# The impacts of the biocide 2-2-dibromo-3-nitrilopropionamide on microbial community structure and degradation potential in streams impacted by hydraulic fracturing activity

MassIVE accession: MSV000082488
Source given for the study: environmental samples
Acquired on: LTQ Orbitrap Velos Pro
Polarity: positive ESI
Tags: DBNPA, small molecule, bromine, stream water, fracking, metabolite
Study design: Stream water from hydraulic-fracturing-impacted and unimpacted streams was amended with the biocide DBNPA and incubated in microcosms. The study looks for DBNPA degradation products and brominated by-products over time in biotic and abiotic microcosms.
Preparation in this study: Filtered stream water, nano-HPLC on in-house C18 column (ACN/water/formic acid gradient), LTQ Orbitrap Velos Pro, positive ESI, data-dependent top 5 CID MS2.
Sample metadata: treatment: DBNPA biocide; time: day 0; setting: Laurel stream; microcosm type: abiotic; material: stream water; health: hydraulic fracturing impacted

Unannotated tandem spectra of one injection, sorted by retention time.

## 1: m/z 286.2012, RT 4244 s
1. m/z 269.1859 (I=999)
2. m/z 241.1547 (I=418)
3. m/z 269.1496 (I=271)
4. m/z 268.2001 (I=71)
5. m/z 114.0912 (I=40)
6. m/z 268.1625 (I=31)
7. m/z 224.1288 (I=24)
8. m/z 255.1693 (I=22)
9. m/z 223.1322 (I=22)
10. m/z 159.1492 (I=17)
11. m/z 100.9798 (I=16)
12. m/z 241.1272 (I=15)
13. m/z 268.0705 (I=15)
14. m/z 201.1220 (I=14)

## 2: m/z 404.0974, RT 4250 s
1. m/z 372.2469 (I=999)
2. m/z 371.2444 (I=868)
3. m/z 386.0848 (I=543)
4. m/z 395.2770 (I=205)
5. m/z 370.2416 (I=190)
6. m/z 339.2179 (I=132)
7. m/z 340.2212 (I=104)
8. m/z 338.2156 (I=55)
9. m/z 394.7856 (I=46)
10. m/z 369.2391 (I=39)
11. m/z 337.2112 (I=36)
12. m/z 386.2612 (I=35)
13. m/z 331.7473 (I=28)
14. m/z 359.0595 (I=24)

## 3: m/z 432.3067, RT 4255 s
1. m/z 414.0799 (I=999)
2. m/z 387.0905 (I=779)
3. m/z 386.0875 (I=81)
4. m/z 396.0508 (I=48)
5. m/z 332.1971 (I=36)
6. m/z 387.1822 (I=33)
7. m/z 333.2018 (I=18)
8. m/z 414.1494 (I=15)
9. m/z 388.0811 (I=14)
10. m/z 414.1248 (I=13)
11. m/z 415.0664 (I=12)
12. m/z 414.2283 (I=11)
13. m/z 397.0540 (I=11)

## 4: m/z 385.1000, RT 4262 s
1. m/z 368.0765 (I=999)
2. m/z 368.2544 (I=501)
3. m/z 353.2071 (I=464)
4. m/z 356.0553 (I=323)
5. m/z 367.0924 (I=298)
6. m/z 175.0025 (I=234)
7. m/z 297.2172 (I=186)
8. m/z 366.0605 (I=162)
9. m/z 368.2182 (I=151)
10. m/z 298.1762 (I=138)
11. m/z 350.0666 (I=135)
12. m/z 367.2707 (I=119)
13. m/z 357.0585 (I=96)
14. m/z 258.1811 (I=94)

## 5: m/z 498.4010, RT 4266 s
1. m/z 481.3381 (I=999)
2. m/z 481.1037 (I=443)
3. m/z 481.3019 (I=430)
4. m/z 337.2121 (I=334)
5. m/z 355.2225 (I=236)
6. m/z 454.3467 (I=235)
7. m/z 354.2394 (I=234)
8. m/z 482.3439 (I=222)
9. m/z 382.2339 (I=171)
10. m/z 482.2856 (I=164)
11. m/z 480.9843 (I=148)
12. m/z 371.2658 (I=119)
13. m/z 159.0919 (I=109)
14. m/z 482.3169 (I=89)

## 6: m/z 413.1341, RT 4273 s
1. m/z 395.0664 (I=999)
2. m/z 404.7844 (I=417)
3. m/z 396.0693 (I=322)
4. m/z 396.1272 (I=221)
5. m/z 395.7791 (I=76)
6. m/z 306.0758 (I=42)
7. m/z 175.0024 (I=41)
8. m/z 378.1163 (I=40)
9. m/z 323.0818 (I=37)
10. m/z 341.0915 (I=37)
11. m/z 385.0529 (I=37)
12. m/z 385.0817 (I=32)
13. m/z 341.2528 (I=30)
14. m/z 404.2816 (I=23)

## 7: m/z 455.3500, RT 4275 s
1. m/z 436.3363 (I=999)
2. m/z 455.3496 (I=928)
3. m/z 337.2317 (I=232)
4. m/z 209.1650 (I=225)
5. m/z 210.1683 (I=211)
6. m/z 437.3396 (I=87)
7. m/z 336.2285 (I=78)
8. m/z 418.3261 (I=77)
9. m/z 226.1915 (I=76)
10. m/z 227.1949 (I=73)
11. m/z 210.1489 (I=57)
12. m/z 211.1523 (I=52)
13. m/z 327.2839 (I=37)
14. m/z 344.3104 (I=20)

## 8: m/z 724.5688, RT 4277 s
1. m/z 524.1176 (I=999)
2. m/z 523.1138 (I=402)
3. m/z 670.0607 (I=336)
4. m/z 506.1062 (I=288)
5. m/z 505.1032 (I=162)
6. m/z 671.0646 (I=116)
7. m/z 679.4104 (I=111)
8. m/z 679.1199 (I=111)
9. m/z 661.1067 (I=69)
10. m/z 706.1486 (I=59)
11. m/z 384.1732 (I=56)
12. m/z 651.4043 (I=47)
13. m/z 707.0955 (I=44)
14. m/z 650.9003 (I=42)

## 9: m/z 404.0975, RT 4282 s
1. m/z 371.2445 (I=999)
2. m/z 372.2469 (I=410)
3. m/z 386.0841 (I=199)
4. m/z 370.2420 (I=136)
5. m/z 339.2184 (I=129)
6. m/z 385.0818 (I=84)
7. m/z 395.2771 (I=74)
8. m/z 369.2380 (I=64)
9. m/z 340.2208 (I=57)
10. m/z 338.2153 (I=49)
11. m/z 385.2602 (I=41)
12. m/z 359.0594 (I=33)
13. m/z 386.2348 (I=22)
14. m/z 337.2127 (I=20)

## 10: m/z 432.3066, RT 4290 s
1. m/z 414.0800 (I=999)
2. m/z 387.0906 (I=826)
3. m/z 387.1805 (I=146)
4. m/z 386.0872 (I=103)
5. m/z 396.0508 (I=60)
6. m/z 332.1975 (I=26)
7. m/z 414.1491 (I=19)
8. m/z 415.0660 (I=16)
9. m/z 388.0805 (I=11)
10. m/z 414.1270 (I=11)

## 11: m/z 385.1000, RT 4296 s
1. m/z 368.0766 (I=999)
2. m/z 353.2070 (I=415)
3. m/z 368.2542 (I=363)
4. m/z 356.0556 (I=306)
5. m/z 367.0920 (I=264)
6. m/z 175.0026 (I=260)
7. m/z 297.2172 (I=127)
8. m/z 258.1811 (I=124)
9. m/z 350.0656 (I=121)
10. m/z 368.2178 (I=121)
11. m/z 298.1759 (I=117)
12. m/z 366.0610 (I=114)
13. m/z 198.1487 (I=104)
14. m/z 210.0791 (I=93)

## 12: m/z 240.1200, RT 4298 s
1. m/z 222.1125 (I=999)
2. m/z 223.1440 (I=603)
3. m/z 223.1328 (I=422)
4. m/z 195.1228 (I=303)
5. m/z 112.0757 (I=246)
6. m/z 208.1330 (I=167)
7. m/z 222.1490 (I=165)
8. m/z 204.1018 (I=156)
9. m/z 194.1177 (I=100)
10. m/z 212.0820 (I=90)
11. m/z 205.1223 (I=80)
12. m/z 114.0916 (I=74)
13. m/z 222.9924 (I=70)
14. m/z 212.1287 (I=65)

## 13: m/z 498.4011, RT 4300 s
1. m/z 481.3383 (I=999)
2. m/z 481.3029 (I=490)
3. m/z 481.1032 (I=426)
4. m/z 482.3426 (I=330)
5. m/z 337.2123 (I=288)
6. m/z 354.2385 (I=271)
7. m/z 480.9855 (I=221)
8. m/z 454.3463 (I=217)
9. m/z 355.2225 (I=199)
10. m/z 382.2343 (I=180)
11. m/z 482.2853 (I=149)
12. m/z 255.1704 (I=128)
13. m/z 482.1054 (I=103)
14. m/z 372.2492 (I=79)

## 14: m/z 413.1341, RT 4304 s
1. m/z 395.0663 (I=999)
2. m/z 404.7844 (I=495)
3. m/z 396.0693 (I=423)
4. m/z 396.1272 (I=389)
5. m/z 395.7791 (I=67)
6. m/z 378.1165 (I=63)
7. m/z 341.0920 (I=57)
8. m/z 306.0757 (I=54)
9. m/z 385.0819 (I=46)
10. m/z 404.2823 (I=41)
11. m/z 175.0025 (I=40)
12. m/z 341.2522 (I=36)
13. m/z 396.2835 (I=35)
14. m/z 323.0818 (I=33)

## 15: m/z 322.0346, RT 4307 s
1. m/z 304.0240 (I=999)
2. m/z 322.0345 (I=350)
3. m/z 303.0401 (I=132)

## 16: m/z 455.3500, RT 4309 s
1. m/z 436.3362 (I=999)
2. m/z 455.3495 (I=970)
3. m/z 209.1649 (I=240)
4. m/z 337.2316 (I=237)
5. m/z 210.1683 (I=222)
6. m/z 437.3394 (I=92)
7. m/z 336.2283 (I=83)
8. m/z 418.3260 (I=82)
9. m/z 226.1915 (I=81)
10. m/z 227.1949 (I=77)
11. m/z 210.1490 (I=66)
12. m/z 211.1522 (I=58)
13. m/z 327.2839 (I=43)
14. m/z 344.3105 (I=21)

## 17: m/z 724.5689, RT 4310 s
1. m/z 524.1180 (I=999)
2. m/z 523.1140 (I=522)
3. m/z 670.0616 (I=462)
4. m/z 506.1068 (I=275)
5. m/z 505.1030 (I=254)
6. m/z 671.0652 (I=125)
7. m/z 679.4126 (I=119)
8. m/z 679.1205 (I=92)
9. m/z 661.1071 (I=78)
10. m/z 650.8955 (I=73)
11. m/z 707.0903 (I=72)
12. m/z 678.1025 (I=66)
13. m/z 645.0331 (I=61)
14. m/z 605.4116 (I=55)

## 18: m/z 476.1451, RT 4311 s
1. m/z 431.0873 (I=999)
2. m/z 413.2166 (I=589)
3. m/z 459.0824 (I=446)
4. m/z 368.0766 (I=381)
5. m/z 458.1328 (I=328)
6. m/z 441.0717 (I=328)
7. m/z 413.0786 (I=244)
8. m/z 457.1030 (I=187)
9. m/z 457.9736 (I=180)
10. m/z 458.0827 (I=121)
11. m/z 476.1501 (I=113)
12. m/z 431.2064 (I=104)
13. m/z 440.0772 (I=96)
14. m/z 227.1278 (I=91)

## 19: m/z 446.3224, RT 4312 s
1. m/z 429.0712 (I=999)
2. m/z 384.0715 (I=711)
3. m/z 429.2858 (I=518)
4. m/z 386.0873 (I=235)
5. m/z 403.1133 (I=216)
6. m/z 430.0549 (I=188)
7. m/z 429.1101 (I=178)
8. m/z 411.0599 (I=125)
9. m/z 412.0453 (I=110)
10. m/z 404.0759 (I=71)
11. m/z 402.1958 (I=66)
12. m/z 430.2713 (I=60)
13. m/z 429.0066 (I=59)
14. m/z 438.8307 (I=53)

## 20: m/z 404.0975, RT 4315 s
1. m/z 371.2445 (I=999)
2. m/z 372.2468 (I=307)
3. m/z 339.2183 (I=130)
4. m/z 386.0848 (I=129)
5. m/z 370.2419 (I=115)
6. m/z 385.0819 (I=111)
7. m/z 395.2772 (I=72)
8. m/z 369.2383 (I=62)
9. m/z 385.2598 (I=48)
10. m/z 340.2209 (I=45)
11. m/z 338.2159 (I=34)
12. m/z 359.0591 (I=32)
13. m/z 337.2120 (I=32)
14. m/z 331.7458 (I=15)

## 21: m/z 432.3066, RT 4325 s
1. m/z 414.0799 (I=999)
2. m/z 387.0905 (I=875)
3. m/z 387.1800 (I=245)
4. m/z 386.0872 (I=106)
5. m/z 396.0503 (I=57)
6. m/z 332.1967 (I=24)
7. m/z 414.1496 (I=21)
8. m/z 281.1021 (I=17)
9. m/z 415.0615 (I=14)
10. m/z 414.1266 (I=14)
11. m/z 397.0530 (I=12)
12. m/z 388.0795 (I=11)

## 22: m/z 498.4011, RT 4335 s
1. m/z 481.3383 (I=999)
2. m/z 481.3023 (I=490)
3. m/z 481.1034 (I=465)
4. m/z 337.2127 (I=301)
5. m/z 482.3429 (I=275)
6. m/z 355.2226 (I=221)
7. m/z 482.2859 (I=214)
8. m/z 354.2386 (I=187)
9. m/z 454.3466 (I=158)
10. m/z 382.2338 (I=153)
11. m/z 480.9849 (I=143)
12. m/z 482.1071 (I=119)
13. m/z 453.3409 (I=106)
14. m/z 372.2499 (I=92)

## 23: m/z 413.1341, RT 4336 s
1. m/z 395.0664 (I=999)
2. m/z 404.7843 (I=550)
3. m/z 396.0694 (I=443)
4. m/z 396.1273 (I=397)
5. m/z 395.7794 (I=114)
6. m/z 404.2822 (I=83)
7. m/z 306.0763 (I=81)
8. m/z 378.1171 (I=62)
9. m/z 385.0832 (I=49)
10. m/z 405.2864 (I=48)
11. m/z 175.0025 (I=46)
12. m/z 396.2839 (I=42)
13. m/z 341.2521 (I=41)
14. m/z 323.0808 (I=39)

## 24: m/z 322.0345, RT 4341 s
1. m/z 304.0239 (I=999)
2. m/z 322.0345 (I=389)
3. m/z 303.0401 (I=158)
4. m/z 175.0022 (I=11)

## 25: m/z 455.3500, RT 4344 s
1. m/z 436.3361 (I=999)
2. m/z 455.3494 (I=860)
3. m/z 337.2316 (I=220)
4. m/z 209.1649 (I=212)
5. m/z 210.1682 (I=210)
6. m/z 437.3393 (I=95)
7. m/z 336.2283 (I=81)
8. m/z 226.1914 (I=80)
9. m/z 418.3259 (I=77)
10. m/z 227.1948 (I=71)
11. m/z 210.1489 (I=57)
12. m/z 211.1522 (I=52)
13. m/z 327.2837 (I=39)
14. m/z 344.3103 (I=22)

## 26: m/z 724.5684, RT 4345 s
1. m/z 524.1166 (I=999)
2. m/z 523.1127 (I=530)
3. m/z 670.0610 (I=318)
4. m/z 506.1059 (I=275)
5. m/z 505.1026 (I=246)
6. m/z 679.1214 (I=122)
7. m/z 671.0654 (I=121)
8. m/z 350.0645 (I=92)
9. m/z 706.1509 (I=86)
10. m/z 679.4075 (I=81)
11. m/z 696.1276 (I=76)
12. m/z 707.0864 (I=73)
13. m/z 661.1072 (I=59)
14. m/z 616.1740 (I=57)

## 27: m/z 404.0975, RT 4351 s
1. m/z 372.2469 (I=999)
2. m/z 371.2444 (I=909)
3. m/z 386.0840 (I=476)
4. m/z 395.2777 (I=254)
5. m/z 370.2419 (I=174)
6. m/z 340.2209 (I=138)
7. m/z 339.2182 (I=106)
8. m/z 338.2153 (I=65)
9. m/z 369.2380 (I=65)
10. m/z 386.2632 (I=53)
11. m/z 394.7869 (I=49)
12. m/z 337.2112 (I=49)
13. m/z 331.7455 (I=45)
14. m/z 385.0825 (I=41)

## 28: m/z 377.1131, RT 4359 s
1. m/z 349.0817 (I=999)
2. m/z 377.1130 (I=669)
3. m/z 331.0714 (I=213)
4. m/z 321.0507 (I=132)
5. m/z 303.0396 (I=27)

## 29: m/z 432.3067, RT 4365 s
1. m/z 414.0799 (I=999)
2. m/z 387.0906 (I=920)
3. m/z 386.0873 (I=111)
4. m/z 396.0500 (I=66)
5. m/z 332.1972 (I=46)
6. m/z 387.1826 (I=27)
7. m/z 388.0814 (I=24)
8. m/z 414.1491 (I=19)
9. m/z 397.0524 (I=18)
10. m/z 414.1253 (I=15)
11. m/z 415.0650 (I=14)
12. m/z 418.0908 (I=12)

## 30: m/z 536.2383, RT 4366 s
1. m/z 491.1813 (I=999)
2. m/z 368.0768 (I=543)
3. m/z 491.1089 (I=452)
4. m/z 325.1414 (I=451)
5. m/z 251.1046 (I=367)
6. m/z 417.1445 (I=212)
7. m/z 361.1183 (I=162)
8. m/z 435.1548 (I=150)
9. m/z 517.0663 (I=138)
10. m/z 343.1077 (I=119)
11. m/z 269.0707 (I=103)
12. m/z 177.0679 (I=99)
13. m/z 241.0839 (I=87)
14. m/z 307.1307 (I=82)

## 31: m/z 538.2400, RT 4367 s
1. m/z 493.1783 (I=999)
2. m/z 325.1415 (I=240)
3. m/z 520.3749 (I=222)
4. m/z 419.1413 (I=220)
5. m/z 251.1046 (I=212)
6. m/z 327.1383 (I=210)
7. m/z 253.1017 (I=202)
8. m/z 437.1519 (I=158)
9. m/z 363.1149 (I=158)
10. m/z 520.1137 (I=131)
11. m/z 271.0678 (I=109)
12. m/z 345.1046 (I=102)
13. m/z 335.0836 (I=76)
14. m/z 520.3127 (I=66)

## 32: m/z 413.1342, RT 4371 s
1. m/z 395.0665 (I=999)
2. m/z 404.7843 (I=552)
3. m/z 396.1271 (I=500)
4. m/z 396.0694 (I=402)
5. m/z 306.0760 (I=156)
6. m/z 395.7790 (I=112)
7. m/z 404.2817 (I=92)
8. m/z 378.1170 (I=85)
9. m/z 405.2861 (I=61)
10. m/z 396.2828 (I=52)
11. m/z 341.0924 (I=50)
12. m/z 341.2527 (I=38)
13. m/z 385.0818 (I=37)
14. m/z 385.0549 (I=33)

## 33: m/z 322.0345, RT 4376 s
1. m/z 304.0240 (I=999)
2. m/z 322.0346 (I=233)
3. m/z 303.0401 (I=155)

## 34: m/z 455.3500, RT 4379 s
1. m/z 436.3361 (I=999)
2. m/z 455.3494 (I=830)
3. m/z 337.2316 (I=197)
4. m/z 209.1649 (I=194)
5. m/z 210.1682 (I=187)
6. m/z 437.3394 (I=83)
7. m/z 418.3259 (I=75)
8. m/z 336.2283 (I=74)
9. m/z 226.1914 (I=66)
10. m/z 227.1948 (I=61)
11. m/z 211.1522 (I=49)
12. m/z 210.1489 (I=47)
13. m/z 327.2837 (I=31)
14. m/z 344.3103 (I=21)

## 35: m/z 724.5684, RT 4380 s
1. m/z 524.1163 (I=999)
2. m/z 523.1129 (I=491)
3. m/z 670.0609 (I=487)
4. m/z 506.1057 (I=301)
5. m/z 707.0927 (I=203)
6. m/z 706.1494 (I=180)
7. m/z 679.1200 (I=134)
8. m/z 671.0684 (I=104)
9. m/z 505.1049 (I=103)
10. m/z 689.0803 (I=80)
11. m/z 679.4126 (I=79)
12. m/z 678.1159 (I=78)
13. m/z 697.1332 (I=67)
14. m/z 696.1249 (I=58)

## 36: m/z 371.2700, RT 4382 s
1. m/z 354.2385 (I=999)
2. m/z 337.2123 (I=351)
3. m/z 244.2021 (I=131)
4. m/z 336.2283 (I=93)
5. m/z 353.2550 (I=59)
6. m/z 338.2157 (I=57)
7. m/z 339.2184 (I=49)
8. m/z 227.1755 (I=42)
9. m/z 352.0720 (I=23)
10. m/z 353.0739 (I=21)
11. m/z 353.2071 (I=14)
12. m/z 210.1489 (I=13)

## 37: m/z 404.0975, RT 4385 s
1. m/z 371.2444 (I=999)
2. m/z 372.2469 (I=643)
3. m/z 386.0841 (I=262)
4. m/z 370.2418 (I=179)
5. m/z 395.2770 (I=175)
6. m/z 339.2186 (I=136)
7. m/z 340.2207 (I=93)
8. m/z 338.2164 (I=71)
9. m/z 369.2383 (I=69)
10. m/z 359.0585 (I=57)
11. m/z 385.2604 (I=51)
12. m/z 385.0821 (I=33)
13. m/z 394.7884 (I=31)
14. m/z 331.7465 (I=29)

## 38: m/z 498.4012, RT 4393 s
1. m/z 453.3456 (I=999)
2. m/z 481.3411 (I=176)
3. m/z 480.1299 (I=164)
4. m/z 481.1045 (I=60)
5. m/z 480.3548 (I=50)
6. m/z 354.2393 (I=49)
7. m/z 371.3049 (I=33)
8. m/z 487.5302 (I=22)
9. m/z 453.2942 (I=21)
10. m/z 337.2137 (I=19)
11. m/z 432.0977 (I=19)
12. m/z 294.7738 (I=18)
13. m/z 333.8020 (I=18)
14. m/z 272.2393 (I=17)

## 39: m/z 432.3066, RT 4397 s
1. m/z 387.0906 (I=999)
2. m/z 414.0798 (I=690)
3. m/z 386.0871 (I=128)
4. m/z 396.0505 (I=64)
5. m/z 387.1833 (I=29)
6. m/z 388.0815 (I=23)
7. m/z 332.1967 (I=17)
8. m/z 414.1495 (I=15)
9. m/z 369.2277 (I=14)
10. m/z 415.0643 (I=14)

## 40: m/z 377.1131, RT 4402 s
1. m/z 349.0817 (I=999)
2. m/z 377.1131 (I=456)
3. m/z 331.0714 (I=211)
4. m/z 321.0507 (I=124)
5. m/z 303.0396 (I=28)

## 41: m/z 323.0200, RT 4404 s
1. m/z 304.0240 (I=999)
2. m/z 323.0187 (I=261)
3. m/z 305.0275 (I=197)
4. m/z 295.0238 (I=26)
5. m/z 251.0341 (I=20)

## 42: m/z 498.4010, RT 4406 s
1. m/z 481.3378 (I=999)
2. m/z 481.3023 (I=417)
3. m/z 481.1029 (I=408)
4. m/z 337.2119 (I=311)
5. m/z 482.3421 (I=258)
6. m/z 354.2383 (I=226)
7. m/z 482.2863 (I=217)
8. m/z 382.2336 (I=189)
9. m/z 355.2228 (I=188)
10. m/z 480.9839 (I=162)
11. m/z 454.3483 (I=119)
12. m/z 482.1051 (I=113)
13. m/z 255.1702 (I=103)
14. m/z 371.2656 (I=83)

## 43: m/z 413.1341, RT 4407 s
1. m/z 395.0664 (I=999)
2. m/z 396.1271 (I=906)
3. m/z 404.7843 (I=825)
4. m/z 396.0693 (I=514)
5. m/z 404.2818 (I=234)
6. m/z 395.7794 (I=179)
7. m/z 405.2866 (I=178)
8. m/z 378.1167 (I=139)
9. m/z 396.2838 (I=118)
10. m/z 306.0763 (I=115)
11. m/z 341.2523 (I=62)
12. m/z 341.0921 (I=53)
13. m/z 385.0829 (I=50)
14. m/z 175.0025 (I=44)

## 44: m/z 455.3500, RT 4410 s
1. m/z 436.3362 (I=999)
2. m/z 455.3496 (I=750)
3. m/z 337.2317 (I=190)
4. m/z 209.1649 (I=180)
5. m/z 210.1683 (I=163)
6. m/z 418.3261 (I=64)
7. m/z 336.2284 (I=64)
8. m/z 226.1915 (I=59)
9. m/z 437.3394 (I=58)
10. m/z 227.1949 (I=56)
11. m/z 210.1489 (I=43)
12. m/z 211.1523 (I=42)
13. m/z 327.2838 (I=27)
14. m/z 344.3103 (I=17)

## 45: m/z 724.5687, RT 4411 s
1. m/z 524.1172 (I=999)
2. m/z 670.0604 (I=666)
3. m/z 523.1132 (I=513)
4. m/z 707.0875 (I=424)
5. m/z 506.1068 (I=304)
6. m/z 671.0637 (I=244)
7. m/z 679.1206 (I=218)
8. m/z 706.1512 (I=168)
9. m/z 679.4114 (I=155)
10. m/z 661.1113 (I=140)
11. m/z 689.0867 (I=139)
12. m/z 505.1026 (I=125)
13. m/z 350.0649 (I=121)
14. m/z 696.1306 (I=107)

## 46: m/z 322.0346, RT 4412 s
1. m/z 304.0240 (I=999)
2. m/z 322.0347 (I=254)
3. m/z 303.0401 (I=153)

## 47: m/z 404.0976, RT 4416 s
1. m/z 371.2444 (I=999)
2. m/z 372.2468 (I=312)
3. m/z 386.0844 (I=114)
4. m/z 370.2418 (I=112)
5. m/z 339.2186 (I=111)
6. m/z 395.2770 (I=73)
7. m/z 385.0816 (I=73)
8. m/z 369.2381 (I=60)
9. m/z 385.2604 (I=53)
10. m/z 338.2154 (I=41)
11. m/z 340.2201 (I=39)
12. m/z 359.0588 (I=39)
13. m/z 337.2114 (I=26)
14. m/z 394.7864 (I=16)

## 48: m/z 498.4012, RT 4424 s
1. m/z 453.3455 (I=999)
2. m/z 481.3408 (I=165)
3. m/z 480.1297 (I=133)
4. m/z 481.1061 (I=58)
5. m/z 480.3590 (I=46)
6. m/z 337.2107 (I=32)
7. m/z 354.2399 (I=30)
8. m/z 470.0462 (I=26)
9. m/z 290.8547 (I=20)
10. m/z 303.8238 (I=20)
11. m/z 385.6708 (I=20)
12. m/z 322.7371 (I=19)
13. m/z 386.7729 (I=19)
14. m/z 243.0642 (I=18)

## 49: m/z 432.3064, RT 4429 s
1. m/z 387.0906 (I=999)
2. m/z 414.0797 (I=597)
3. m/z 386.0874 (I=117)
4. m/z 396.0510 (I=83)
5. m/z 387.1798 (I=41)
6. m/z 415.0636 (I=23)
7. m/z 388.0823 (I=20)
8. m/z 414.1498 (I=19)
9. m/z 418.0886 (I=18)
10. m/z 332.1970 (I=15)
11. m/z 397.0546 (I=15)
12. m/z 369.0766 (I=13)
13. m/z 351.2151 (I=12)
14. m/z 369.1896 (I=12)

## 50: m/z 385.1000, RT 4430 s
1. m/z 368.0766 (I=999)
2. m/z 353.2070 (I=330)
3. m/z 356.0555 (I=320)
4. m/z 367.0926 (I=282)
5. m/z 368.2544 (I=265)
6. m/z 175.0026 (I=214)
7. m/z 350.0662 (I=154)
8. m/z 368.2180 (I=126)
9. m/z 366.0607 (I=126)
10. m/z 357.0583 (I=117)
11. m/z 297.2169 (I=112)
12. m/z 298.1761 (I=110)
13. m/z 255.1706 (I=78)
14. m/z 258.1810 (I=78)

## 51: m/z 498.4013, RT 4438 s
1. m/z 481.3384 (I=999)
2. m/z 481.3021 (I=570)
3. m/z 481.1041 (I=460)
4. m/z 337.2118 (I=358)
5. m/z 482.3433 (I=299)
6. m/z 480.9848 (I=252)
7. m/z 354.2387 (I=245)
8. m/z 355.2222 (I=235)
9. m/z 482.2859 (I=223)
10. m/z 382.2334 (I=169)
11. m/z 454.3494 (I=140)
12. m/z 255.1707 (I=119)
13. m/z 371.2657 (I=103)
14. m/z 482.1060 (I=82)

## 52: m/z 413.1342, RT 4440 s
1. m/z 395.0664 (I=999)
2. m/z 404.7844 (I=749)
3. m/z 396.1273 (I=712)
4. m/z 396.0694 (I=626)
5. m/z 404.2823 (I=182)
6. m/z 405.2865 (I=179)
7. m/z 306.0760 (I=159)
8. m/z 395.7795 (I=154)
9. m/z 396.2838 (I=122)
10. m/z 378.1165 (I=106)
11. m/z 341.2528 (I=80)
12. m/z 341.0920 (I=51)
13. m/z 175.0027 (I=49)
14. m/z 385.0815 (I=48)

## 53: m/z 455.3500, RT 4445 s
1. m/z 436.3361 (I=999)
2. m/z 455.3495 (I=764)
3. m/z 337.2316 (I=195)
4. m/z 209.1649 (I=183)
5. m/z 210.1683 (I=172)
6. m/z 336.2283 (I=67)
7. m/z 418.3260 (I=65)
8. m/z 226.1915 (I=64)
9. m/z 437.3394 (I=62)
10. m/z 227.1949 (I=61)
11. m/z 210.1489 (I=47)
12. m/z 211.1522 (I=44)
13. m/z 327.2837 (I=27)
14. m/z 344.3105 (I=18)

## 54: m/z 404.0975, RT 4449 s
1. m/z 371.2445 (I=999)
2. m/z 372.2470 (I=438)
3. m/z 386.0833 (I=149)
4. m/z 386.0706 (I=138)
5. m/z 339.2180 (I=127)
6. m/z 370.2420 (I=126)
7. m/z 395.2768 (I=100)
8. m/z 340.2211 (I=68)
9. m/z 369.2374 (I=58)
10. m/z 338.2157 (I=52)
11. m/z 385.2604 (I=42)
12. m/z 385.0824 (I=39)
13. m/z 359.0593 (I=30)
14. m/z 386.2627 (I=28)

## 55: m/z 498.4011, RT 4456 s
1. m/z 453.3456 (I=999)
2. m/z 481.3406 (I=252)
3. m/z 480.1293 (I=235)
4. m/z 481.1061 (I=58)
5. m/z 480.3553 (I=48)
6. m/z 480.9882 (I=37)
7. m/z 354.2406 (I=35)
8. m/z 453.3122 (I=32)
9. m/z 337.2134 (I=29)
10. m/z 371.3024 (I=26)
11. m/z 231.0145 (I=23)
12. m/z 424.7573 (I=22)
13. m/z 252.9608 (I=18)
14. m/z 322.3336 (I=18)

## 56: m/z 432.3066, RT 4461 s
1. m/z 387.0906 (I=999)
2. m/z 414.0797 (I=705)
3. m/z 387.1803 (I=149)
4. m/z 386.0874 (I=143)
5. m/z 396.0505 (I=76)
6. m/z 369.1697 (I=58)
7. m/z 372.3106 (I=56)
8. m/z 415.0638 (I=25)
9. m/z 388.0817 (I=25)
10. m/z 414.1500 (I=23)
11. m/z 249.1122 (I=22)
12. m/z 404.0676 (I=21)
13. m/z 418.0883 (I=21)
14. m/z 369.2266 (I=19)

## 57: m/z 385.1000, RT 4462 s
1. m/z 368.0765 (I=999)
2. m/z 356.0555 (I=479)
3. m/z 368.2541 (I=466)
4. m/z 353.2072 (I=421)
5. m/z 175.0025 (I=308)
6. m/z 367.0920 (I=304)
7. m/z 368.2183 (I=180)
8. m/z 350.0656 (I=170)
9. m/z 357.0589 (I=169)
10. m/z 366.0610 (I=166)
11. m/z 298.1763 (I=161)
12. m/z 297.2177 (I=134)
13. m/z 255.1703 (I=124)
14. m/z 198.1490 (I=113)

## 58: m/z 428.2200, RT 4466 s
1. m/z 410.3014 (I=999)
2. m/z 141.0910 (I=239)
3. m/z 179.0648 (I=224)
4. m/z 323.1966 (I=201)
5. m/z 400.0457 (I=140)
6. m/z 341.2069 (I=104)
7. m/z 297.2173 (I=99)
8. m/z 411.0610 (I=95)
9. m/z 399.0610 (I=90)
10. m/z 165.0491 (I=68)
11. m/z 169.0440 (I=62)
12. m/z 215.1277 (I=62)
13. m/z 253.1018 (I=62)
14. m/z 221.0757 (I=60)

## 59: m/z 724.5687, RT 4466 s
1. m/z 524.1176 (I=999)
2. m/z 670.0620 (I=762)
3. m/z 707.0927 (I=519)
4. m/z 523.1139 (I=448)
5. m/z 689.0827 (I=273)
6. m/z 506.1064 (I=259)
7. m/z 505.1035 (I=201)
8. m/z 719.9985 (I=188)
9. m/z 706.1508 (I=183)
10. m/z 696.1223 (I=179)
11. m/z 679.4127 (I=167)
12. m/z 679.1199 (I=160)
13. m/z 350.0659 (I=160)
14. m/z 706.0642 (I=130)

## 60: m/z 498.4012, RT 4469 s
1. m/z 481.3377 (I=999)
2. m/z 481.3022 (I=735)
3. m/z 481.1040 (I=457)
4. m/z 482.3430 (I=350)
5. m/z 337.2119 (I=327)
6. m/z 355.2230 (I=264)
7. m/z 482.2868 (I=241)
8. m/z 354.2386 (I=212)
9. m/z 382.2334 (I=209)
10. m/z 480.9848 (I=197)
11. m/z 454.1492 (I=174)
12. m/z 454.3114 (I=150)
13. m/z 255.1708 (I=130)
14. m/z 482.1073 (I=129)
